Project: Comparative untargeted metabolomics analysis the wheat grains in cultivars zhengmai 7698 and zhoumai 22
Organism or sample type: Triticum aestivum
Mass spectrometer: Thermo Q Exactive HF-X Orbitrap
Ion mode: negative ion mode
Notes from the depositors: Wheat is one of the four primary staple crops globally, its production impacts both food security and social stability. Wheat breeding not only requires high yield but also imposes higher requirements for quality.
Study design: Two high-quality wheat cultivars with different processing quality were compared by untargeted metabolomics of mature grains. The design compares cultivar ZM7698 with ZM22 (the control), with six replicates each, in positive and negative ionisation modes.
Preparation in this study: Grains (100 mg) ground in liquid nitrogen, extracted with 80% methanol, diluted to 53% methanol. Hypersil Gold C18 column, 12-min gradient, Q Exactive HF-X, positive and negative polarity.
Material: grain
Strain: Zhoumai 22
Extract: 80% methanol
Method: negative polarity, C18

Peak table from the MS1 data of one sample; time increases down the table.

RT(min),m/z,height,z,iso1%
7.99,505.2942,1.8e6,1,35
7.99,283.2277,1.5e6,-,-
7.99,742.5399,1.4e6,-,-
8.02,789.3532,1.6e6,1,42
8.03,721.3659,7.6e6,1,36
8.03,675.3600,5.5e6,1,37
8.04,391.2854,5.0e6,1,26
8.04,459.2732,2.0e6,1,25
8.06,446.9059,7.0e6,-,-
8.07,257.2121,1.6e6,-,-
8.09,500.2339,7.3e6,1,26
8.09,401.1920,2.3e6,1,21
8.10,439.2852,2.5e6,1,31
8.10,299.2225,1.7e6,-,-
8.10,469.1793,1.5e6,1,24
8.14,220.1464,1.9e6,-,-
8.14,417.2283,1.3e6,1,37
8.15,407.2026,4.3e6,1,22
8.15,543.1778,2.4e6,1,19
8.15,353.2310,2.0e6,1,22
8.15,747.4125,1.9e6,1,47
8.15,399.2863,1.4e6,-,-
8.16,285.2435,6.5e6,1,20
8.16,475.1902,2.9e6,1,26
8.17,431.2438,6.9e6,1,31
8.17,399.2175,5.0e6,1,27
8.18,269.2122,5.4e6,1,20
8.18,499.2313,3.2e6,-,-
8.18,337.1996,2.1e6,-,-
8.18,521.2133,1.5e6,1,35
8.19,619.4218,2.0e6,-,-
8.19,347.1715,1.3e6,-,-
8.19,225.0072,1.3e6,-,-
8.20,789.3532,4.5e6,1,45
8.20,397.1350,3.3e6,1,13
8.20,431.2028,2.3e6,1,25
8.20,857.3404,1.9e6,1,46
8.21,499.1903,1.5e6,1,32
8.21,317.2096,1.5e6,1,20
8.22,391.2601,2.6e6,1,29
